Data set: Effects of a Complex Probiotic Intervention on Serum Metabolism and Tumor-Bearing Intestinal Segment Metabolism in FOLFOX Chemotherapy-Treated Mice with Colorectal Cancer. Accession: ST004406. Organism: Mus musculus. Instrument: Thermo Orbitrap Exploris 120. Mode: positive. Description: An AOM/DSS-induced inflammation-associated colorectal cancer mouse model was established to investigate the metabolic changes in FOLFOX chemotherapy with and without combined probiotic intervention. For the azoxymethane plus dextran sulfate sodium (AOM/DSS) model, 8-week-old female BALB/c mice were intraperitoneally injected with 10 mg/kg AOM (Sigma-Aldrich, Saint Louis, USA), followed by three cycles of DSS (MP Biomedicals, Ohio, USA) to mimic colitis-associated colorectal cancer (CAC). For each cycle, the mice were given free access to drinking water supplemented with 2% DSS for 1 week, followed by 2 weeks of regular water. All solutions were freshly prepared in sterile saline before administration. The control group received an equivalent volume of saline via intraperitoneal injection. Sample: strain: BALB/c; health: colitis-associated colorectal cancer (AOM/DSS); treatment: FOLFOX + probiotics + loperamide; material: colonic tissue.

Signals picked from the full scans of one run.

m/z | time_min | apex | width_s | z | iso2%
206.048 | 3.50 | 1.1e6 | 3 | - | -
142.134 | 3.50 | 8.0e5 | 7 | - | -
384.150 | 3.50 | 7.4e5 | 3 | - | -
474.303 | 3.50 | 5.0e5 | 4 | - | -
270.156 | 3.50 | 3.2e5 | 3 | - | -
165.066 | 3.50 | 2.4e5 | 13 | - | -
132.066 | 3.50 | 2.4e5 | 10 | - | -
222.097 | 3.50 | 2.3e5 | 3 | - | -
178.107 | 3.52 | 3.1e6 | 10 | 1 | -
288.166 | 3.52 | 1.1e6 | 3 | - | -
129.066 | 3.52 | 8.8e5 | 8 | - | -
289.187 | 3.52 | 7.7e5 | 11 | - | -
227.114 | 3.52 | 7.5e5 | 11 | - | -
173.103 | 3.52 | 5.3e5 | 12 | - | -
275.135 | 3.52 | 4.4e5 | 3 | - | -
257.124 | 3.52 | 3.0e5 | 5 | - | -
327.166 | 3.52 | 2.7e5 | 3 | - | -
199.119 | 3.52 | 2.6e5 | 7 | - | -
253.015 | 3.53 | 2.2e6 | 2 | - | -
213.022 | 3.53 | 2.2e6 | 3 | - | -
332.095 | 3.53 | 2.0e6 | 3 | 1 | -
354.077 | 3.53 | 1.4e6 | 3 | - | -
273.043 | 3.53 | 1.3e6 | 3 | - | -
310.113 | 3.53 | 1.2e6 | 3 | - | -
274.092 | 3.53 | 9.3e5 | 3 | - | -
295.025 | 3.53 | 9.1e5 | 2 | - | -
318.986 | 3.53 | 8.5e5 | 2 | - | -
379.007 | 3.53 | 6.5e5 | 2 | - | -
292.102 | 3.53 | 5.4e5 | 3 | - | -
484.226 | 3.53 | 4.0e5 | 3 | - | -
375.235 | 3.53 | 3.5e5 | 4 | - | -
256.094 | 3.53 | 3.5e5 | 6 | - | -
298.000 | 3.53 | 3.5e5 | 2 | - | -
397.256 | 3.53 | 3.3e5 | 4 | - | -
306.159 | 3.53 | 2.9e5 | 3 | - | -
268.988 | 3.53 | 2.4e5 | 4 | - | -
275.171 | 3.53 | 2.2e5 | 4 | - | -
241.095 | 3.54 | 2.5e6 | 3 | - | -
101.071 | 3.54 | 2.4e6 | 4 | - | -
263.077 | 3.54 | 1.9e6 | 3 | - | -
521.283 | 3.54 | 1.6e6 | 3 | 1 | -
207.014 | 3.54 | 1.1e6 | 5 | - | -
381.073 | 3.54 | 1.1e6 | 3 | - | -
709.345 | 3.54 | 1.1e6 | 3 | 1 | -
337.109 | 3.54 | 1.0e6 | 2 | - | -
226.079 | 3.54 | 8.6e5 | 3 | - | -
444.069 | 3.54 | 5.9e5 | 3 | - | -
375.065 | 3.54 | 5.9e5 | 3 | - | -
102.055 | 3.54 | 5.3e5 | 9 | - | -
385.256 | 3.54 | 4.7e5 | 5 | - | -
231.109 | 3.54 | 4.3e5 | 4 | - | -
522.129 | 3.54 | 4.2e5 | 3 | - | -
279.051 | 3.54 | 4.2e5 | 3 | - | -
612.120 | 3.54 | 4.2e5 | 3 | - | -
331.172 | 3.54 | 3.6e5 | 3 | - | -
371.192 | 3.54 | 3.5e5 | 4 | - | -
276.018 | 3.54 | 3.4e5 | 7 | - | -
204.098 | 3.54 | 3.0e5 | 3 | - | -
160.108 | 3.54 | 2.8e5 | 3 | - | -
131.047 | 3.54 | 2.7e5 | 3 | - | -
88.021 | 3.54 | 2.6e5 | 4 | - | -
149.042 | 3.54 | 2.3e5 | 5 | - | -
278.076 | 3.54 | 2.3e5 | 5 | - | -
175.091 | 3.54 | 2.2e5 | 12 | - | -
185.032 | 3.55 | 2.2e6 | 3 | - | -
151.048 | 3.55 | 6.8e5 | 3 | - | -
486.116 | 3.55 | 6.8e5 | 3 | - | -
152.032 | 3.55 | 6.7e5 | 3 | - | -
681.178 | 3.55 | 6.2e5 | 3 | - | -
80.049 | 3.55 | 4.5e5 | 4 | - | -
252.095 | 3.55 | 3.0e5 | 5 | - | -
318.065 | 3.56 | 1.7e6 | 5 | - | -
513.127 | 3.56 | 1.6e6 | 3 | 1 | -
105.068 | 3.56 | 4.9e5 | 3 | - | -
340.047 | 3.56 | 4.5e5 | 5 | - | -
445.089 | 3.56 | 2.8e5 | 3 | - | -
345.076 | 3.57 | 2.7e6 | 4 | 1 | -
150.014 | 3.57 | 1.6e6 | 7 | - | -
218.150 | 3.57 | 1.1e6 | 9 | 1 | -
304.049 | 3.57 | 1.0e6 | 5 | - | -
331.060 | 3.57 | 8.8e5 | 5 | - | -
499.111 | 3.57 | 8.4e5 | 3 | - | -
277.038 | 3.57 | 7.4e5 | 5 | - | -
276.155 | 3.57 | 6.8e5 | 3 | - | -
472.100 | 3.57 | 5.2e5 | 3 | - | -
155.042 | 3.57 | 5.1e5 | 3 | - | -
215.139 | 3.57 | 4.7e5 | 5 | - | -
318.191 | 3.57 | 4.5e5 | 3 | - | -
267.134 | 3.57 | 4.2e5 | 2 | - | -
88.039 | 3.57 | 4.2e5 | 7 | - | -
667.162 | 3.57 | 3.4e5 | 3 | - | -
269.085 | 3.57 | 3.3e5 | 3 | - | -
109.102 | 3.57 | 3.2e5 | 3 | - | -
209.128 | 3.57 | 2.8e5 | 3 | - | -
430.053 | 3.57 | 2.7e5 | 6 | - | -
253.130 | 3.57 | 2.5e5 | 3 | - | -
260.197 | 3.57 | 2.5e5 | 6 | - | -
458.085 | 3.57 | 2.4e5 | 3 | - | -
500.319 | 3.57 | 2.4e5 | 4 | - | -
361.050 | 3.57 | 2.2e5 | 5 | - | -
283.083 | 3.58 | 2.2e6 | 3 | 1 | -
244.075 | 3.58 | 1.8e6 | 3 | - | -
261.101 | 3.58 | 1.3e6 | 3 | - | -
745.420 | 3.58 | 1.3e6 | 3 | 1 | -
247.129 | 3.58 | 9.2e5 | 3 | - | -
299.057 | 3.58 | 8.2e5 | 3 | - | -
284.135 | 3.58 | 6.7e5 | 12 | - | -
220.106 | 3.58 | 5.7e5 | 3 | - | -
318.177 | 3.58 | 5.2e5 | 3 | - | -
192.998 | 3.58 | 3.9e5 | 7 | - | -
189.123 | 3.58 | 3.6e5 | 3 | - | -
430.278 | 3.58 | 3.6e5 | 3 | - | -
235.080 | 3.58 | 3.4e5 | 3 | - | -
232.017 | 3.58 | 2.8e5 | 7 | - | -
236.079 | 3.58 | 2.6e5 | 3 | - | -
189.179 | 3.58 | 2.4e5 | 14 | - | -
367.058 | 3.58 | 2.4e5 | 5 | - | -
116.034 | 3.58 | 2.2e5 | 5 | - | -
213.098 | 3.59 | 2.5e6 | 13 | 1 | -
422.106 | 3.59 | 1.6e6 | 7 | 1 | -
231.170 | 3.59 | 1.3e6 | 3 | - | -
203.114 | 3.59 | 1.1e6 | 5 | - | -
304.198 | 3.59 | 9.5e5 | 4 | - | -
262.129 | 3.59 | 5.9e5 | 3 | - | -
174.112 | 3.59 | 5.1e5 | 3 | - | -
131.081 | 3.59 | 3.6e5 | 3 | - | -
326.031 | 3.59 | 2.5e5 | 5 | - | -
260.124 | 3.59 | 2.5e5 | 5 | - | -
259.028 | 3.59 | 2.3e5 | 5 | - | -
95.060 | 3.60 | 1.5e6 | 6 | - | -
212.064 | 3.60 | 7.9e5 | 3 | - | -
123.055 | 3.60 | 6.8e5 | 7 | - | -
190.082 | 3.60 | 6.5e5 | 3 | - | -
234.046 | 3.60 | 6.3e5 | 3 | - | -
238.999 | 3.60 | 3.0e5 | 6 | - | -
366.139 | 3.60 | 2.5e5 | 5 | - | -
199.007 | 3.60 | 2.2e5 | 7 | - | -
259.140 | 3.62 | 1.1e6 | 4 | - | -
202.071 | 3.62 | 8.4e5 | 3 | - | -
389.214 | 3.62 | 6.2e5 | 3 | - | -
301.151 | 3.62 | 5.8e5 | 3 | - | -
158.092 | 3.62 | 3.1e5 | 9 | - | -
168.077 | 3.62 | 2.8e5 | 5 | - | -
190.107 | 3.62 | 2.8e5 | 3 | - | -
206.152 | 3.62 | 2.8e5 | 33 | - | -
186.149 | 3.62 | 2.4e5 | 3 | - | -
330.189 | 3.62 | 2.2e5 | 8 | - | -
83.060 | 3.63 | 2.6e6 | 68 | 1 | -
216.063 | 3.63 | 8.0e5 | 3 | - | -
238.045 | 3.63 | 7.6e5 | 3 | - | -
260.027 | 3.63 | 7.4e5 | 3 | - | -
202.166 | 3.63 | 7.2e5 | 8 | - | -
246.181 | 3.63 | 6.5e5 | 5 | - | -
157.083 | 3.63 | 6.3e5 | 6 | - | -
172.133 | 3.63 | 4.8e5 | 3 | - | -
381.213 | 3.63 | 3.9e5 | 5 | - | -
190.119 | 3.63 | 3.2e5 | 3 | - | -
114.077 | 3.63 | 2.7e5 | 6 | - | -
102.128 | 3.63 | 2.4e5 | 68 | - | -
274.188 | 3.64 | 2.2e6 | 8 | 1 | -
72.081 | 3.64 | 1.6e6 | 14 | - | -
385.129 | 3.64 | 9.5e5 | 3 | - | -
304.175 | 3.64 | 9.5e5 | 3 | - | -
371.113 | 3.64 | 6.1e5 | 5 | - | -
270.120 | 3.64 | 5.2e5 | 6 | - | -
174.149 | 3.64 | 4.4e5 | 4 | - | -
373.219 | 3.64 | 4.4e5 | 10 | - | -
122.081 | 3.64 | 3.5e5 | 6 | - | -
379.221 | 3.64 | 3.4e5 | 5 | 2 | -
84.081 | 3.64 | 3.4e5 | 33 | - | -
360.202 | 3.64 | 2.6e5 | 3 | - | -
117.077 | 3.64 | 2.4e5 | 9 | - | -
428.261 | 3.64 | 2.4e5 | 3 | - | -
166.086 | 3.64 | 2.4e5 | 13 | - | -
578.305 | 3.65 | 2.2e6 | 3 | 1 | -
442.277 | 3.65 | 8.1e5 | 6 | - | -
107.967 | 3.65 | 6.6e5 | 14 | - | -
345.188 | 3.65 | 4.3e5 | 3 | - | -
184.979 | 3.65 | 3.8e5 | 3 | - | -
281.107 | 3.65 | 3.2e5 | 15 | - | -
498.238 | 3.65 | 2.4e5 | 4 | - | -
329.218 | 3.66 | 2.3e6 | 9 | - | -
260.160 | 3.66 | 8.9e5 | 3 | - | -
184.133 | 3.66 | 5.4e5 | 5 | - | -
300.202 | 3.66 | 5.3e5 | 4 | - | -
612.299 | 3.66 | 3.7e5 | 3 | - | -
298.187 | 3.66 | 2.7e5 | 14 | - | -
100.076 | 3.67 | 2.0e6 | 3 | - | -
682.389 | 3.67 | 6.1e5 | 4 | - | -
245.150 | 3.67 | 5.0e5 | 4 | - | -
287.135 | 3.67 | 3.5e5 | 5 | - | -
434.127 | 3.68 | 2.4e6 | 3 | - | -
448.143 | 3.68 | 1.8e6 | 3 | - | -
365.069 | 3.68 | 1.8e6 | 3 | - | -
446.159 | 3.68 | 8.9e5 | 3 | - | -
181.028 | 3.68 | 4.3e5 | 18 | - | -
381.043 | 3.68 | 3.7e5 | 3 | - | -
450.101 | 3.68 | 3.1e5 | 3 | - | -
482.309 | 3.68 | 2.7e5 | 5 | - | -
523.199 | 3.69 | 3.0e6 | 3 | - | -
